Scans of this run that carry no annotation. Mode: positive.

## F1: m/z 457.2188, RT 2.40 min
**Abundant (over 50%)** 128.102, 182.077, 230.135, 280.116, 295.165, 298.128, 337.176, 373.176
**Less abundant (10 to 50%)** 194.077, 224.088

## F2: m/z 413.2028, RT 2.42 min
**Abundant (over 50%)** 323.170, 413.203
**Less abundant (10 to 50%)** 164.077, 236.100, 254.111, 277.164, 324.173, 385.208, 395.192
**Low abundance (up to 10%)** 349.185

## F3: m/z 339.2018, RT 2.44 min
**Abundant (over 50%)** 156.072
**Less abundant (10 to 50%)** 110.066, 156.134, 161.103, 178.082, 178.130, 181.093, 249.157, 251.138, 297.143

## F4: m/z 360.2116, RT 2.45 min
**Abundant (over 50%)** 167.040, 180.109, 186.072, 201.120, 209.052, 213.120
**Less abundant (10 to 50%)** 139.045, 188.087, 227.062, 300.145

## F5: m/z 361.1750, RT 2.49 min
**Abundant (over 50%)** 361.175
**Less abundant (10 to 50%)** 213.120
**Low abundance (up to 10%)** 139.045, 166.081, 167.040, 172.092, 180.109, 186.071, 209.052, 300.145

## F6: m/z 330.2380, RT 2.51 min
**Abundant (over 50%)** 156.133
**Less abundant (10 to 50%)** 120.075, 130.081, 147.107, 154.154, 166.084, 175.082, 183.146, 194.113, 215.135

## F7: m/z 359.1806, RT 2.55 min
**Abundant (over 50%)** 180.109, 211.140, 213.119
**Less abundant (10 to 50%)** 183.109, 197.124, 204.082, 225.120, 226.115, 257.147, 357.144

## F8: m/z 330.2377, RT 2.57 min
**Abundant (over 50%)** 194.113
**Less abundant (10 to 50%)** 130.081, 147.108, 152.066, 154.154, 156.133, 169.130, 183.145, 210.109, 228.118

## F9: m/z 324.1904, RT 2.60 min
**Abundant (over 50%)** 161.103
**Less abundant (10 to 50%)** 162.106, 179.114, 260.174, 306.180
**Low abundance (up to 10%)** 163.118, 183.108, 207.109, 277.153, 307.182

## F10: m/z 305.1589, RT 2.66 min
**Abundant (over 50%)** 162.087, 242.126, 259.152, 262.153, 305.159
**Less abundant (10 to 50%)** 112.072, 112.081, 159.087, 208.093, 288.132

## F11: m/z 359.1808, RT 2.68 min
**Abundant (over 50%)** 158.092
**Less abundant (10 to 50%)** 159.094, 168.076, 170.092, 185.051, 185.103, 200.088, 201.119, 209.052, 357.143

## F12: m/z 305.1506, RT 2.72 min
**Abundant (over 50%)** 144.075, 162.086, 208.093
**Less abundant (10 to 50%)** 112.071, 132.076, 146.091, 159.087, 242.125, 259.144, 262.152

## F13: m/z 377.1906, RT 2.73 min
**Abundant (over 50%)** 200.088, 202.103
**Less abundant (10 to 50%)** 118.081, 215.135, 218.091, 223.140, 228.084, 285.179, 359.179, 375.191

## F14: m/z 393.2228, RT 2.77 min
**Abundant (over 50%)** 114.086, 174.108, 216.120, 273.179, 309.179
**Less abundant (10 to 50%)** 150.086, 198.109, 227.172, 231.166, 258.132

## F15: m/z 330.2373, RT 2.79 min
**Abundant (over 50%)** 169.129
**Less abundant (10 to 50%)** 152.065, 156.072, 173.124, 175.082, 183.108, 183.145, 185.160, 218.077, 311.195

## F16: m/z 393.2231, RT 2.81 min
**Abundant (over 50%)** 114.086, 174.108, 216.119, 273.179, 309.179
**Less abundant (10 to 50%)** 198.109, 227.172, 230.135, 258.129, 359.159

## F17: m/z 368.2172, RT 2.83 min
**Abundant (over 50%)** 148.107, 175.118, 237.120
**Less abundant (10 to 50%)** 134.091, 162.087, 174.108, 208.093, 211.140, 225.167, 304.200

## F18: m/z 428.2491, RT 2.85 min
**Abundant (over 50%)** 264.120, 341.148, 389.171
**Less abundant (10 to 50%)** 198.087, 243.131, 246.109, 263.136, 265.124, 342.152, 390.171

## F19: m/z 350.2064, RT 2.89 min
**Abundant (over 50%)** 188.124, 192.098, 198.087, 283.105, 311.100
**Less abundant (10 to 50%)** 177.133, 193.093, 211.083, 226.083, 331.127

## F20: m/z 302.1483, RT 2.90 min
**Abundant (over 50%)** 144.097, 146.076, 158.092, 188.066, 245.146, 283.106
**Less abundant (10 to 50%)** 142.117, 144.060, 241.116, 299.137

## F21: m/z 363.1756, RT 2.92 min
**Abundant (over 50%)** 186.072
**Less abundant (10 to 50%)** 144.061, 162.071, 188.087, 201.119, 204.083, 211.140, 214.067, 214.103, 257.146

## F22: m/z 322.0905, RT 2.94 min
**Abundant (over 50%)** 216.025
**Less abundant (10 to 50%)** 192.061, 204.136, 217.030, 232.057, 244.057, 256.058, 266.147, 277.152, 304.081

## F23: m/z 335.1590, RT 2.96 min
**Abundant (over 50%)** 142.081, 192.098
**Less abundant (10 to 50%)** 144.097, 152.066, 162.087, 177.098, 208.093, 238.105, 291.167
**Low abundance (up to 10%)** 319.162

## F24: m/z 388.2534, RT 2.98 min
**Abundant (over 50%)** 133.081, 194.114, 219.109
**Less abundant (10 to 50%)** 177.107, 214.104, 325.154, 327.169, 329.149, 343.164, 371.159

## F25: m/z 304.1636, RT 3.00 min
**Abundant (over 50%)** 188.066
**Less abundant (10 to 50%)** 146.055, 189.069
**Low abundance (up to 10%)** 144.075, 147.058, 159.087, 170.055, 205.093, 211.083

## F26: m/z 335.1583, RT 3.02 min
**Abundant (over 50%)** 142.081, 144.097, 192.098
**Less abundant (10 to 50%)** 152.066, 177.098, 178.081, 207.109, 249.156, 288.170, 289.152

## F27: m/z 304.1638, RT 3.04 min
**Abundant (over 50%)** 188.066
**Less abundant (10 to 50%)** 146.055, 189.070
**Low abundance (up to 10%)** 144.076, 159.087, 170.055, 195.108, 211.083

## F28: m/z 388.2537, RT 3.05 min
**Abundant (over 50%)** 133.081, 219.109, 225.098, 227.136, 323.168, 325.153, 329.149, 370.176, 371.160, 385.140

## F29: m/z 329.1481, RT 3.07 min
**Abundant (over 50%)** 136.070
**Less abundant (10 to 50%)** 119.044, 137.073, 140.066, 175.082, 183.110, 194.113, 218.078
**Low abundance (up to 10%)** 120.075, 183.144

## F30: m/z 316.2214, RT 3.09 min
**Abundant (over 50%)** 158.112, 171.144, 208.093, 236.089
**Less abundant (10 to 50%)** 164.102, 210.109, 217.151, 235.105, 250.104, 260.089

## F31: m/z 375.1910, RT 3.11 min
**Abundant (over 50%)** 375.191
**Less abundant (10 to 50%)** 214.103
**Low abundance (up to 10%)** 178.082, 200.087, 201.119, 206.077, 210.109, 227.136, 284.136, 331.127

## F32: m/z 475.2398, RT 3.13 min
**Abundant (over 50%)** 201.119, 245.074, 254.137, 263.085, 281.147, 330.166, 419.192
**Less abundant (10 to 50%)** 247.126, 299.153, 472.210

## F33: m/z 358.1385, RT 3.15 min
**Abundant (over 50%)** 156.076
**Less abundant (10 to 50%)** 157.079, 168.076, 183.087, 201.119, 214.104, 216.119, 229.094, 238.068, 285.121

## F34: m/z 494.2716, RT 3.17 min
**Abundant (over 50%)** 251.136, 281.147, 299.158
**Less abundant (10 to 50%)** 173.124, 204.083, 252.139, 279.132, 309.142, 317.169, 410.229

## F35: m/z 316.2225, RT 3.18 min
**Abundant (over 50%)** 146.055, 156.097, 158.113, 170.076, 202.104, 236.089
**Less abundant (10 to 50%)** 142.081, 184.092, 188.066, 208.093

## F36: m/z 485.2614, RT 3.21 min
**Abundant (over 50%)** 197.124, 243.131
**Less abundant (10 to 50%)** 132.096, 198.127, 244.134
**Low abundance (up to 10%)** 225.120

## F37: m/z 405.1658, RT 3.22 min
**Abundant (over 50%)** 178.082, 206.077
**Less abundant (10 to 50%)** 196.092, 197.124, 224.089, 228.120, 231.109, 243.130, 244.115, 387.154

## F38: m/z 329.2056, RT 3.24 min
**Abundant (over 50%)** 167.053, 216.119, 223.068
**Less abundant (10 to 50%)** 154.154, 170.113, 186.144, 194.064, 194.113, 205.057, 285.120

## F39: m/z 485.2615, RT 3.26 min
**Abundant (over 50%)** 197.124, 243.131
**Less abundant (10 to 50%)** 132.096, 244.134
**Low abundance (up to 10%)** 198.127, 225.120

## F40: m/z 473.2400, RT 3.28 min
**Abundant (over 50%)** 214.083, 231.109
**Less abundant (10 to 50%)** 158.091, 188.066, 232.113
**Low abundance (up to 10%)** 159.094, 168.076, 215.086, 233.146

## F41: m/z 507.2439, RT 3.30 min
**Abundant (over 50%)** 213.120, 265.113
**Less abundant (10 to 50%)** 197.124, 199.140, 243.131, 263.137, 267.131, 267.168, 281.148, 310.174

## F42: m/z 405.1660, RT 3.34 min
**Abundant (over 50%)** 206.077, 248.146
**Less abundant (10 to 50%)** 178.082, 192.098, 196.093, 224.088, 230.135, 244.115, 249.150, 387.155

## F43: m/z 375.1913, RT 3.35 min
**Abundant (over 50%)** 200.088, 375.191
**Less abundant (10 to 50%)** 202.103, 214.103, 224.140, 236.140, 252.136, 254.150, 268.132, 298.143

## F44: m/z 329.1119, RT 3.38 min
**Abundant (over 50%)** 223.068
**Less abundant (10 to 50%)** 173.123, 205.057, 224.071
**Low abundance (up to 10%)** 128.102, 156.060, 177.062, 195.072, 206.060

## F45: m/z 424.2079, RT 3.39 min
**Abundant (over 50%)** 136.070, 213.119, 214.104
**Less abundant (10 to 50%)** 243.131, 249.156, 261.142, 265.116, 279.168, 337.174, 421.196

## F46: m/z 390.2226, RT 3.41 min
**Abundant (over 50%)** 132.060, 231.131
**Less abundant (10 to 50%)** 149.018, 185.124, 194.077, 194.113, 196.103, 197.124, 232.133, 246.130

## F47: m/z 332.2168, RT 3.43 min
**Abundant (over 50%)** 173.124
**Less abundant (10 to 50%)** 175.118, 205.057, 223.068
**Low abundance (up to 10%)** 128.102, 169.129, 174.127, 193.129, 224.071, 318.180

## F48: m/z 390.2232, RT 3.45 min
**Abundant (over 50%)** 132.060, 231.131
**Less abundant (10 to 50%)** 159.072, 185.124, 192.061, 194.077, 194.114, 197.124, 213.120
**Low abundance (up to 10%)** 243.132

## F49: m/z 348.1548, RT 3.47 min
**Abundant (over 50%)** 214.058, 260.089
**Less abundant (10 to 50%)** 148.107, 193.129, 198.062, 221.125, 232.068, 250.103, 261.092, 329.086

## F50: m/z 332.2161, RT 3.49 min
**Abundant (over 50%)** 173.124
**Less abundant (10 to 50%)** 169.129, 223.068
**Low abundance (up to 10%)** 128.101, 174.127, 175.118, 205.057, 318.180

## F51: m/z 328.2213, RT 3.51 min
**Abundant (over 50%)** 169.129, 173.124
**Less abundant (10 to 50%)** 223.067
**Low abundance (up to 10%)** 128.101, 170.132, 174.126, 197.125, 205.057, 227.151, 325.212

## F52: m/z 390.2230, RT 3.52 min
**Abundant (over 50%)** 132.060, 192.061, 197.124, 231.131, 251.136
**Less abundant (10 to 50%)** 194.112, 243.130, 309.180, 349.132, 388.222

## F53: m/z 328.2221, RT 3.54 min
**Abundant (over 50%)** 169.129, 173.124
**Less abundant (10 to 50%)** 223.068, 227.150
**Low abundance (up to 10%)** 128.101, 170.132, 197.124, 205.057, 219.109, 325.210

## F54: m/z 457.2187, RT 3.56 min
**Abundant (over 50%)** 178.082
**Less abundant (10 to 50%)** 136.070, 229.151, 280.116, 295.163, 337.174, 373.175
**Low abundance (up to 10%)** 179.084, 185.088, 211.141

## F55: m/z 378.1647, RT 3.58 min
**Abundant (over 50%)** 185.088, 263.137, 334.211, 375.191
**Less abundant (10 to 50%)** 137.102, 200.087, 219.109, 251.115, 335.213, 376.193

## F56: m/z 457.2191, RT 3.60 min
**Abundant (over 50%)** 178.081
**Less abundant (10 to 50%)** 136.070, 179.084, 280.116, 295.163, 337.175, 373.175
**Low abundance (up to 10%)** 174.107, 278.137, 358.160

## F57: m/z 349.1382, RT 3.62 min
**Abundant (over 50%)** 208.072, 254.079
**Less abundant (10 to 50%)** 180.076, 212.102, 214.057, 230.114, 236.067, 260.137, 285.121, 290.148

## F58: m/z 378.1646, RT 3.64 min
**Abundant (over 50%)** 185.088, 202.083, 263.137
**Less abundant (10 to 50%)** 136.070, 165.051, 168.060, 219.109, 230.136, 375.190, 376.190

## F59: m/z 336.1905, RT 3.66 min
**Abundant (over 50%)** 160.095, 318.180
**Less abundant (10 to 50%)** 161.100, 177.098, 272.174, 319.183
**Low abundance (up to 10%)** 175.118, 193.129, 205.094

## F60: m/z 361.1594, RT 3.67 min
**Abundant (over 50%)** 156.061, 184.056, 202.067
**Less abundant (10 to 50%)** 138.050, 140.065, 166.045, 185.161, 213.120, 214.104, 217.131

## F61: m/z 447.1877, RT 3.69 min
**Abundant (over 50%)** 447.188
**Less abundant (10 to 50%)** 279.168
**Low abundance (up to 10%)** 231.167, 280.172, 429.210, 431.204, 444.184, 444.217, 445.167, 445.207

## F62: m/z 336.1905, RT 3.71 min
**Abundant (over 50%)** 160.094, 318.180
**Less abundant (10 to 50%)** 161.100, 177.098, 272.173, 319.183
**Low abundance (up to 10%)** 166.082, 175.118, 193.129, 205.094

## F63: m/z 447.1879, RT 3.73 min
**Abundant (over 50%)** 254.111, 447.188
**Less abundant (10 to 50%)** 226.114, 357.155, 401.182, 419.193, 429.178
**Low abundance (up to 10%)** 209.124, 236.099, 279.168

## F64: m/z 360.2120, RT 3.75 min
**Abundant (over 50%)** 138.049, 148.055, 180.098, 185.160, 201.119, 202.067, 213.119, 299.150, 317.160
**Less abundant (10 to 50%)** 247.126

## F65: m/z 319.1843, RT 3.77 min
**Abundant (over 50%)** 158.066, 158.112, 160.092, 174.083, 186.062
**Less abundant (10 to 50%)** 169.092, 187.118, 202.083, 215.114, 216.098

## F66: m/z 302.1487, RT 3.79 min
**Abundant (over 50%)** 159.087
**Less abundant (10 to 50%)** 132.075, 144.051, 153.098, 160.090, 170.055, 170.091, 172.046, 211.083, 239.079

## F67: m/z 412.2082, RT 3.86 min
**Abundant (over 50%)** 206.077, 235.141
**Less abundant (10 to 50%)** 178.082, 196.093, 224.088, 236.142, 263.137, 281.146, 291.168, 410.193

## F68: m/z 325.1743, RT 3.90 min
**Abundant (over 50%)** 183.145, 217.166, 261.157, 279.171
**Less abundant (10 to 50%)** 161.103, 216.119, 233.161, 243.145, 263.172, 307.164

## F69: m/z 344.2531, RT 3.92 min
**Abundant (over 50%)** 229.151
**Less abundant (10 to 50%)** 188.124, 230.154
**Low abundance (up to 10%)** 180.097, 183.144, 199.176, 207.109, 211.140, 283.141, 313.153

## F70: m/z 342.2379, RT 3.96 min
**Abundant (over 50%)** 229.151
**Less abundant (10 to 50%)** 178.081, 180.097, 183.108, 193.129, 197.124, 207.109, 213.120, 278.184, 296.194

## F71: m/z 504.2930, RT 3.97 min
**Abundant (over 50%)** 232.115, 420.249, 468.272
**Less abundant (10 to 50%)** 213.119, 230.135, 277.189, 309.179, 310.175, 450.261, 469.274

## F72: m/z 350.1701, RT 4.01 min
**Abundant (over 50%)** 244.141, 290.148
**Less abundant (10 to 50%)** 188.124, 194.114, 211.140, 212.124, 260.137, 286.153, 291.151, 309.179

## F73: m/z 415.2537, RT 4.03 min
**Abundant (over 50%)** 200.088, 209.125, 211.140, 212.125, 242.099, 309.180, 319.163, 355.186, 401.191
**Less abundant (10 to 50%)** 253.152

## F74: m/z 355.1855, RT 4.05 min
**Abundant (over 50%)** 211.140, 212.124
**Less abundant (10 to 50%)** 194.113, 213.126, 309.179, 310.182, 319.164, 355.186
**Low abundance (up to 10%)** 116.065, 139.081

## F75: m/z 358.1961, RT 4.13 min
**Abundant (over 50%)** 213.120
**Less abundant (10 to 50%)** 120.076, 194.113, 211.140, 212.124, 214.123, 295.163, 299.150, 309.179, 355.186

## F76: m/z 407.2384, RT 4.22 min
**Abundant (over 50%)** 128.101, 230.135, 246.131, 362.206
**Less abundant (10 to 50%)** 174.108, 177.098, 263.173, 287.194, 295.127, 323.195

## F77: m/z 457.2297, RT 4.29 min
**Abundant (over 50%)** 201.119, 294.143
**Less abundant (10 to 50%)** 136.070, 229.115, 295.146
**Low abundance (up to 10%)** 120.076, 183.108, 202.122, 283.142, 312.154

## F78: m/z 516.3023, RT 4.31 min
**Abundant (over 50%)** 133.080, 155.065, 177.107, 305.157
**Less abundant (10 to 50%)** 175.092, 199.092, 243.119, 261.131, 287.146, 499.276

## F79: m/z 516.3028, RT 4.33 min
**Abundant (over 50%)** 133.080, 155.065, 177.107
**Less abundant (10 to 50%)** 173.076, 175.092, 195.118, 243.119, 287.147, 305.157, 499.276

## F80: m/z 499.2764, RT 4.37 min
**Abundant (over 50%)** 356.196, 466.267, 497.238, 497.259
**Less abundant (10 to 50%)** 209.125, 214.103, 237.120, 338.170, 366.166, 467.269

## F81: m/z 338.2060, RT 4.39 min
**Abundant (over 50%)** 175.118
**Less abundant (10 to 50%)** 161.102, 176.123, 193.129, 274.189, 320.196
**Low abundance (up to 10%)** 177.133, 183.145, 221.125, 321.198

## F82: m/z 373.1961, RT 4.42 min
**Abundant (over 50%)** 239.136, 327.190, 371.160
**Less abundant (10 to 50%)** 194.114, 212.124, 214.140, 216.119, 230.134, 240.139, 258.131

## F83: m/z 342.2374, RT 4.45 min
**Abundant (over 50%)** 183.145
**Less abundant (10 to 50%)** 175.118, 184.148, 186.087, 250.105
**Low abundance (up to 10%)** 179.113, 185.160, 197.124, 204.098, 313.154

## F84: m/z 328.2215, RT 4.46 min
**Abundant (over 50%)** 169.128
**Less abundant (10 to 50%)** 170.076, 170.132, 172.128, 183.145, 198.072, 279.180
**Low abundance (up to 10%)** 126.122, 197.124, 229.151

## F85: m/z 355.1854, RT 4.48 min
**Abundant (over 50%)** 156.072, 178.082, 206.077
**Less abundant (10 to 50%)** 197.124, 212.124, 213.120, 224.088, 310.211, 337.177, 338.196

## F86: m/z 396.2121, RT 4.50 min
**Abundant (over 50%)** 396.213
**Less abundant (10 to 50%)** 237.120, 251.136, 283.127, 297.142, 350.206
**Low abundance (up to 10%)** 284.129, 298.146, 351.209, 352.222

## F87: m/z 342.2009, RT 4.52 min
**Abundant (over 50%)** 161.102, 195.108, 197.124
**Less abundant (10 to 50%)** 129.060, 162.106, 175.118, 176.123, 231.109, 320.195, 321.198

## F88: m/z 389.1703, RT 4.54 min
**Abundant (over 50%)** 329.148
**Less abundant (10 to 50%)** 166.081, 186.087, 228.099, 235.104, 245.126, 259.106, 283.143, 330.151, 372.180

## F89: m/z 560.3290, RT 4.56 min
**Abundant (over 50%)** 133.081, 155.065, 177.107
**Less abundant (10 to 50%)** 173.076, 175.092, 195.118, 199.092, 243.120, 287.147, 543.303

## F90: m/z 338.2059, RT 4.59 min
**Abundant (over 50%)** 144.096, 161.102
**Less abundant (10 to 50%)** 175.118, 178.118, 194.113, 197.124, 207.108, 224.124, 291.168, 320.195

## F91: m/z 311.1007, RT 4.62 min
**Abundant (over 50%)** 247.083, 249.099, 265.095, 275.079, 311.101
**Less abundant (10 to 50%)** 221.103, 231.088, 248.090, 250.103, 276.083

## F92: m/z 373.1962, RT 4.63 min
**Abundant (over 50%)** 214.103
**Less abundant (10 to 50%)** 215.107, 216.119, 230.135
**Low abundance (up to 10%)** 177.098, 179.113, 205.093, 212.124, 231.138, 299.174

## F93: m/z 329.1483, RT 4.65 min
**Abundant (over 50%)** 222.109, 250.104
**Less abundant (10 to 50%)** 136.070, 178.118, 224.124, 249.121, 251.108, 264.121, 274.105, 292.116

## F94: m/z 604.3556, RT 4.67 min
**Abundant (over 50%)** 133.080, 155.065, 177.107, 305.157
**Less abundant (10 to 50%)** 173.076, 175.092, 199.092, 243.120, 261.131, 287.147

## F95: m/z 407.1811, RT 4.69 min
**Abundant (over 50%)** 273.121, 292.116, 361.175
**Less abundant (10 to 50%)** 214.104, 246.109, 274.125, 293.119, 362.178, 389.170
**Low abundance (up to 10%)** 241.116

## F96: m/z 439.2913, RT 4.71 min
**Abundant (over 50%)** 229.151, 326.206
**Less abundant (10 to 50%)** 183.145, 211.140, 230.154, 304.164, 327.209, 436.245
**Low abundance (up to 10%)** 265.152, 437.244

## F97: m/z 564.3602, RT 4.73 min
**Abundant (over 50%)** 133.080, 177.107
**Less abundant (10 to 50%)** 221.135
**Low abundance (up to 10%)** 131.065, 134.084, 175.092, 178.111, 265.162, 293.158, 547.333

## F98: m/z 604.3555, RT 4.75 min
**Abundant (over 50%)** 133.080, 155.065, 156.072, 177.107, 213.119, 263.137, 602.280
**Less abundant (10 to 50%)** 229.151, 239.145, 591.315

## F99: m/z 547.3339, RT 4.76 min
**Abundant (over 50%)** 213.119, 245.183, 431.261, 544.348
**Less abundant (10 to 50%)** 267.132, 275.123, 544.234, 544.274, 545.235, 545.261

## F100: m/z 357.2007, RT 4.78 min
**Abundant (over 50%)** 180.097
**Less abundant (10 to 50%)** 181.100, 194.113
**Low abundance (up to 10%)** 152.102, 178.082, 197.124, 206.077, 215.135, 222.108, 240.120

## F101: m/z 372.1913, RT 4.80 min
**Abundant (over 50%)** 161.102, 214.104, 354.180
**Less abundant (10 to 50%)** 179.114, 194.113, 209.103, 212.124, 216.119, 239.136, 355.183

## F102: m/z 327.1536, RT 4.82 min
**Abundant (over 50%)** 170.076, 172.129, 186.108
**Less abundant (10 to 50%)** 141.096, 152.102, 158.091, 181.092, 211.104, 222.108, 250.105

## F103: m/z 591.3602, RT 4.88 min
**Abundant (over 50%)** 133.080, 156.071, 197.123, 213.119, 245.183, 263.137, 589.287
**Less abundant (10 to 50%)** 229.151, 326.170, 588.259

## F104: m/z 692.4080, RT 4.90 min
**Abundant (over 50%)** 133.080, 155.065, 177.107
**Less abundant (10 to 50%)** 173.076, 199.092, 243.120, 261.131, 287.147, 305.158, 331.174

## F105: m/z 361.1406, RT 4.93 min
**Abundant (over 50%)** 180.097, 256.094, 284.090
**Less abundant (10 to 50%)** 181.101, 194.113, 202.067, 212.103, 258.110, 308.090, 357.180

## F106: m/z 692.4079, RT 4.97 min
**Abundant (over 50%)** 133.080, 155.065, 177.108, 213.120, 352.223
**Less abundant (10 to 50%)** 156.071, 173.076, 243.120, 689.320, 690.336

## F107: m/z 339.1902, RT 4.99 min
**Abundant (over 50%)** 207.109, 231.182, 275.173, 277.189, 293.184, 339.190
**Less abundant (10 to 50%)** 161.103, 194.113, 229.151, 321.180

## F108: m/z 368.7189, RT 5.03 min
**Abundant (over 50%)** 140.065, 355.164
**Less abundant (10 to 50%)** 225.156, 228.098, 253.152, 255.168, 309.158, 311.173, 327.169, 353.152

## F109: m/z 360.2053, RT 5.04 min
**Abundant (over 50%)** 182.077, 194.113
**Less abundant (10 to 50%)** 133.081, 166.082, 200.087, 202.067, 313.163, 339.155, 339.190, 357.201

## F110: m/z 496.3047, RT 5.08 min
**Abundant (over 50%)** 133.080, 177.107, 195.118, 239.146, 243.120, 283.173, 287.146, 327.200, 331.174, 479.278

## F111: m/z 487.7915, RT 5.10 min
**Abundant (over 50%)** 133.080, 177.107, 195.118, 227.136, 243.121, 315.154, 484.213, 485.208, 485.236, 486.234

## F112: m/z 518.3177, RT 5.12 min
**Abundant (over 50%)** 133.081, 177.108, 195.118, 239.146, 243.120, 283.173, 287.147, 331.174, 501.292
**Less abundant (10 to 50%)** 327.200

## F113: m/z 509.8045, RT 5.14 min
**Abundant (over 50%)** 133.080, 177.107, 195.119, 231.167, 239.145, 243.120, 276.142, 283.172, 287.147, 327.200

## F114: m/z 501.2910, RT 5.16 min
**Abundant (over 50%)** 133.080, 177.107, 231.167, 438.203
**Less abundant (10 to 50%)** 239.146, 276.142, 486.245, 498.230, 499.221, 499.250

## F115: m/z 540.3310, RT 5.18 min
**Abundant (over 50%)** 133.080, 177.108, 195.118, 239.146, 243.120, 283.173, 287.147, 327.200, 331.174, 523.305

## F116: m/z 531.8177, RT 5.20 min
**Abundant (over 50%)** 133.080, 177.108, 195.118, 239.145, 243.120, 283.173, 287.147, 327.200, 387.202
**Less abundant (10 to 50%)** 371.227

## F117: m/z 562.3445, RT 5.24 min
**Abundant (over 50%)** 133.080, 177.108, 195.118, 239.146, 243.120, 283.173, 287.147, 327.200
**Less abundant (10 to 50%)** 371.227, 545.318

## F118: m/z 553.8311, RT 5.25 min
**Abundant (over 50%)** 133.080, 177.107, 239.146, 243.120, 283.173, 287.147, 327.200
**Less abundant (10 to 50%)** 195.118, 331.174, 371.227

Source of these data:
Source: Aspergillus oryzae
Instrument: impact II
Preparation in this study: Cultures in YPD, AF6 or EG:JM medium; some runs appear to be extracts with different solvents (ethyl acetate, butanol); Bruker impact II QTOF.
Strain: RIB40
Medium: YPD
Dataset: Aspergillus oryzae RIB40 in different media
Tags: Aspergillus oryzae RIB40, Aspergillus
MassIVE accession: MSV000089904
